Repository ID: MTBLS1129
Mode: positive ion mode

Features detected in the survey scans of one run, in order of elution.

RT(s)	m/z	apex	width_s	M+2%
161	550.939	8.3e3	2	-
161	272.186	7.8e3	2	-
161	399.128	7.7e3	2	-
161	409.724	7.3e3	2	-
161	413.955	5.7e3	2	-
161	728.888	5.0e3	2	-
161	825.909	4.9e3	2	-
161	531.609	4.7e3	2	-
161	486.269	4.5e3	2	-
161	852.858	4.3e3	2	-
161	474.255	4.2e3	2	-
161	423.195	4.2e3	1	-
161	563.592	3.8e3	2	-
161	433.195	3.3e3	2	-
161	561.591	3.3e3	2	-
161	418.202	1.2e4	3	-
161	568.915	8.8e3	2	-
161	426.939	8.7e3	3	-
161	628.836	8.0e3	2	-
161	578.310	7.9e3	3	-
161	413.706	7.5e3	2	-
161	328.158	6.7e3	2	-
161	446.234	5.3e3	2	-
161	236.999	4.8e3	3	-
161	422.944	3.7e3	1	-
161	581.558	3.4e3	2	-
162	255.945	1.2e4	5	-
162	575.637	4.8e3	2	-
162	777.884	1.7e4	2	-
162	778.135	1.5e4	2	-
162	504.580	1.1e4	4	-
162	948.207	1.1e4	2	-
162	758.570	1.1e4	2	-
162	408.762	8.8e3	2	-
162	373.840	8.3e3	2	-
162	766.558	6.8e3	2	-
162	560.257	4.7e3	2	-
162	947.962	4.6e3	2	-
162	330.201	4.5e3	3	-
162	496.277	4.0e3	2	-
162	766.964	3.6e3	3	-
162	758.773	2.3e4	2	-
162	759.173	2.0e4	2	-
162	948.460	1.4e4	2	-
162	759.375	1.4e4	2	-
162	147.092	1.3e4	4	-
162	437.866	1.2e4	2	-
162	777.633	9.7e3	2	-
162	778.389	7.9e3	2	-
162	272.933	7.3e3	5	-
162	766.364	6.2e3	2	-
162	948.960	6.0e3	3	-
162	766.762	6.0e3	2	-
162	232.927	5.6e3	4	-
162	328.902	4.4e3	2	-
162	526.541	3.9e3	2	-
162	526.292	3.8e3	2	-
162	614.647	3.6e3	2	-
163	318.200	3.5e3	2	-
163	255.010	3.3e3	21	-
163	583.901	7.2e3	2	-
163	465.924	5.3e3	2	-
163	698.373	4.4e3	2	-
163	668.853	4.0e3	1	-
163	573.307	1.0e4	2	-
163	486.587	9.6e3	2	-
163	583.703	8.6e3	2	-
163	516.307	7.2e3	2	-
163	457.784	6.8e3	2	-
163	486.758	6.8e3	2	-
163	583.503	4.6e3	2	-
163	511.755	4.4e3	2	-
163	640.336	3.8e3	3	-
164	320.723	6.3e3	2	-
164	578.806	4.9e3	2	-
164	378.689	4.7e3	2	-
164	604.323	4.1e3	2	-
164	457.266	4.1e3	2	-
164	417.233	3.5e3	2	-
164	749.369	3.2e3	3	-
164	553.293	1.5e4	2	-
164	591.808	1.5e4	2	-
164	737.389	1.4e4	2	-
164	407.525	6.9e3	2	-
164	450.281	5.5e3	1	-
164	585.263	4.8e3	2	-
164	506.270	4.2e3	3	-
164	378.937	4.2e3	2	-
164	623.299	3.9e3	2	-
164	485.936	3.6e3	2	-
164	567.293	3.3e3	2	-
164	490.778	4.1e3	2	-
165	447.569	2.0e4	2	-
165	456.685	9.9e3	2	-
165	874.407	6.6e3	2	-
165	670.844	6.1e3	2	-
165	400.585	5.9e3	2	-
165	413.880	5.4e3	2	-
165	460.211	5.4e3	2	-
165	415.770	4.5e3	2	-
165	398.222	4.4e3	2	-
165	701.341	4.1e3	2	-
165	236.070	3.5e3	8	-
165	538.784	9.4e3	2	-
165	548.291	8.5e3	3	-
165	405.166	8.5e3	2	-
165	538.535	7.5e3	3	-
165	547.284	4.5e3	2	-
165	599.248	4.0e3	2	-
165	535.742	3.7e3	1	-
165	304.793	3.4e3	2	-
165	415.253	1.3e4	2	-
165	365.866	8.6e3	2	-
165	599.388	8.5e3	2	-
165	588.263	7.5e3	3	-
165	343.537	7.1e3	2	-
165	607.237	5.9e3	2	-
165	431.232	4.1e3	2	-
165	592.645	4.0e3	2	-
165	453.209	3.8e3	3	-
165	335.708	3.3e3	2	-
166	263.141	1.2e4	2	-
166	596.650	7.3e3	3	-
166	360.235	6.8e3	2	-
166	465.253	4.6e3	3	-
166	300.195	3.6e3	3	-
166	526.069	2.2e4	2	-
166	525.667	1.9e4	2	-
166	657.080	1.7e4	2	-
166	656.827	1.2e4	2	-
166	343.131	8.7e3	2	-
166	536.797	6.4e3	2	-
166	526.466	5.7e3	2	-
166	875.767	3.5e3	2	-
166	507.939	8.2e3	1	-
166	680.357	7.5e3	2	-
166	381.206	7.2e3	2	-
166	273.955	5.9e3	5	-
166	511.299	5.4e3	2	-
166	425.712	5.2e3	2	-
166	381.456	4.7e3	2	-
166	403.253	3.8e3	2	-
166	557.277	3.4e3	2	-
167	416.199	1.6e4	2	-
167	277.802	1.2e4	2	-
167	793.440	1.1e4	2	-
167	356.685	6.4e3	2	-
167	425.717	5.7e3	2	-
167	582.527	5.0e3	1	-
167	593.325	4.6e3	2	-
167	168.025	4.5e3	114	-
167	582.727	4.0e3	2	-
167	816.941	3.9e3	3	-
167	495.767	3.7e3	2	-
167	468.219	3.6e3	2	-
167	582.930	3.6e3	2	-
167	455.577	2.1e4	2	-
167	682.855	8.4e3	2	-
167	106.086	7.1e3	2	-
167	531.792	6.4e3	2	-
167	690.398	6.4e3	2	-
167	341.933	6.3e3	2	-
167	674.868	5.3e3	2	-
167	693.845	4.7e3	2	-
167	701.827	3.8e3	2	-
167	446.263	3.5e3	2	-
167	664.884	1.1e4	2	-
167	272.936	7.6e3	3	-
167	420.762	6.2e3	3	-
167	232.930	5.3e3	3	-
167	657.830	4.8e3	3	-
167	342.183	4.8e3	3	-
167	462.737	3.5e3	3	-
167	342.190	4.7e3	3	-
168	347.174	1.4e4	3	-
168	590.037	1.2e4	2	-
168	520.760	5.4e3	2	-
168	512.275	5.4e3	2	-
168	460.574	4.9e3	3	-
168	462.256	2.0e4	2	-
168	670.892	1.4e4	2	-
168	589.788	1.1e4	3	-
168	520.252	9.6e3	3	-
168	460.246	7.0e3	2	-
168	575.314	6.8e3	2	-
168	250.608	5.6e3	2	-
168	236.999	4.9e3	3	-
168	294.808	4.4e3	2	-
168	512.265	4.1e3	4	-
168	786.034	4.1e3	2	-
168	441.706	3.4e3	2	-
168	314.068	1.9e4	2	-
168	530.757	7.1e3	2	-
168	390.549	3.5e3	2	-
168	292.087	3.5e3	2	-
168	89.507	3.3e3	85	-
169	406.678	5.0e3	3	-
169	513.305	3.6e3	3	-
169	429.482	7.5e3	3	-
169	429.731	7.4e3	2	-
169	469.257	5.6e3	3	-
169	443.473	5.2e3	2	-
169	371.159	5.0e3	2	-
169	772.420	4.8e3	2	-
169	443.722	4.7e3	2	-
169	590.954	4.6e3	2	-
169	703.365	4.2e3	2	-
169	771.417	4.1e3	2	-
169	593.313	3.5e3	2	-
169	866.950	3.4e3	2	-
169	398.699	3.4e3	2	-
169	433.982	1.4e4	2	-
169	434.232	1.3e4	2	-
169	255.945	1.1e4	5	-
169	529.293	5.2e3	3	-
169	548.281	3.7e3	3	-
170	521.781	8.9e3	2	-
170	446.729	4.8e3	2	-
170	300.141	3.7e3	2	-
170	701.455	3.6e3	1	-
170	747.909	1.1e4	2	-
170	511.591	6.3e3	2	-
170	690.361	3.6e3	3	-
170	498.950	2.1e4	2	-
170	272.933	7.4e3	4	-
170	459.277	6.7e3	2	-
170	596.321	5.9e3	2	-
170	682.360	4.7e3	2	-
170	383.947	4.2e3	2	-
170	472.280	4.0e3	2	-
171	273.955	5.5e3	3	-
171	451.741	3.5e3	3	-
171	307.483	1.8e4	3	-
171	431.997	8.2e3	3	-
171	597.991	4.6e3	3	-
171	308.479	4.3e3	2	-
171	602.319	4.1e3	2	-
171	451.993	3.9e3	3	-
171	625.820	1.1e4	2	-
171	417.552	7.2e3	2	-
171	581.293	7.0e3	3	-
171	230.212	6.5e3	2	-
171	627.322	4.5e3	2	-
172	498.234	4.4e3	3	-
172	565.605	1.9e4	2	-
172	629.845	8.2e3	2	-
172	481.224	7.2e3	2	-
172	502.322	7.1e3	1	-
172	598.808	4.1e3	3	-
172	634.326	3.7e3	2	-
172	645.833	3.3e3	2	-
172	625.665	1.4e4	3	-
172	470.254	7.9e3	3	-
172	500.192	7.6e3	2	-
172	333.798	5.0e3	1	-
172	961.423	4.7e3	2	-
172	541.753	3.8e3	3	-
172	433.945	3.6e3	1	-
172	434.194	3.4e3	2	-
172	501.604	1.1e4	2	-
172	539.779	9.5e3	2	-
172	804.365	8.1e3	2	-
172	322.554	8.1e3	2	-
172	549.234	7.5e3	3	-
172	554.263	6.1e3	2	-
172	796.377	6.1e3	2	-
172	398.945	5.4e3	2	-
172	403.445	4.8e3	2	-
172	442.560	4.7e3	2	-
172	478.986	3.5e3	2	-
172	454.242	3.4e3	3	-
173	768.848	1.1e4	2	-
173	255.942	1.1e4	3	-
173	525.552	7.6e3	2	-
173	531.255	6.9e3	2	-
173	412.179	6.3e3	2	-
173	531.791	6.1e3	2	-
173	398.697	5.9e3	2	-
173	580.830	4.9e3	2	-
173	543.905	4.5e3	2	-
173	823.336	3.9e3	2	-
173	301.074	3.4e3	24	-
173	638.321	3.4e3	2	-
173	399.192	3.3e3	2	-
173	452.280	1.7e4	2	-
173	360.190	1.6e4	2	-
173	508.309	4.2e3	2	-
173	444.222	3.4e3	2	-
173	416.248	1.3e4	2	-
173	431.709	6.3e3	1	-
173	523.268	4.4e3	2	-
173	339.210	4.0e3	2	-
173	843.429	3.9e3	2	-
173	577.552	3.8e3	1	-
174	272.936	7.5e3	7	-
174	431.958	5.1e3	2	-
174	462.740	3.7e3	2	-
174	379.742	3.5e3	2	-
174	575.281	3.5e3	2	-
174	575.606	3.3e3	2	-
174	445.261	4.9e3	3	-
174	257.975	4.6e3	6	-
174	733.332	5.6e3	2	-
174	218.974	4.3e3	9	-
174	445.009	4.2e3	2	-
175	525.286	1.8e4	2	-
175	295.160	1.3e4	2	-
175	845.502	7.8e3	2	-
175	626.829	5.0e3	2	-
175	583.545	3.6e3	2	-
175	503.305	3.4e3	1	-
175	232.930	5.5e3	3	-
175	643.354	3.6e3	2	-
175	442.229	1.0e4	3	-
175	437.240	8.4e3	2	-
175	750.870	5.7e3	2	-
175	394.863	4.9e3	3	-
175	643.754	4.7e3	3	-
175	804.182	3.7e3	2	-
175	236.070	3.6e3	5	-
175	612.510	3.5e3	2	-
176	873.464	1.2e4	2	-
176	456.212	1.1e4	2	-
176	437.234	9.0e3	3	-
176	583.791	7.7e3	3	-
176	572.816	7.4e3	2	-
176	304.479	7.1e3	2	-
176	643.551	5.3e3	2	-
176	273.951	5.0e3	1	-
176	408.739	4.0e3	3	-
176	591.788	3.8e3	2	-
176	304.213	3.8e3	2	-
176	389.197	9.3e3	2	-
176	532.619	6.7e3	2	-
176	583.289	5.3e3	2	-
176	477.918	4.7e3	2	-
176	562.290	4.5e3	2	-
176	421.973	3.8e3	3	-
176	661.331	3.6e3	3	-
176	406.680	3.3e3	3	-
176	272.933	7.5e3	2	-
176	574.314	3.9e3	2	-
176	661.320	3.4e3	3	-
176	580.652	3.3e3	3	-
177	400.238	1.8e4	3	-
177	362.209	3.3e3	2	-
177	400.243	2.2e4	3	-
177	671.812	1.1e4	2	-
177	434.220	1.0e4	2	-
177	618.817	9.6e3	2	-
177	611.341	9.6e3	2	-
177	514.804	8.8e3	2	-
177	441.268	4.9e3	2	-
177	697.303	4.6e3	2	-
177	621.832	4.1e3	2	-
177	61.008	4.0e3	28	-
177	630.319	3.6e3	6	-
177	571.331	1.3e4	3	-
177	433.969	1.1e4	3	-
177	460.859	6.7e3	2	-
177	578.285	4.9e3	4	-
177	346.150	3.9e3	2	-
178	393.739	6.7e3	2	-
178	415.738	4.5e3	3	-
178	441.762	7.0e3	1	-
178	588.344	5.9e3	2	-
178	441.510	6.4e3	2	-
178	417.548	4.5e3	3	-
178	571.657	3.4e3	2	-
178	564.357	2.2e4	2	-
178	606.846	2.1e4	2	-
178	569.305	1.9e4	2	-
178	607.856	4.0e3	3	-
179	515.942	4.9e3	2	-
179	522.204	3.7e3	2	-
179	464.554	3.7e3	2	-
179	547.321	3.3e3	2	-
179	468.717	1.3e4	2	-
179	441.294	1.1e4	2	-
179	375.177	6.3e3	2	-
179	375.374	5.4e3	2	-
179	498.263	3.9e3	2	-
179	468.967	1.5e4	2	-
179	624.948	8.8e3	2	-
179	917.443	6.7e3	2	-
179	523.933	5.8e3	3	-
179	529.230	3.7e3	2	-
179	304.492	3.2e3	3	-
180	664.665	1.2e4	2	-
180	405.529	4.1e3	2	-
180	437.584	3.6e3	1	-
180	654.865	1.3e4	3	-
180	436.914	1.3e4	2	-
180	449.564	5.2e3	1	-
180	431.251	3.5e3	3	-
180	508.489	3.5e3	2	-
180	524.783	6.4e3	2	-
180	535.831	4.0e3	1	-
181	783.362	5.7e3	2	-
181	473.409	4.2e3	2	-
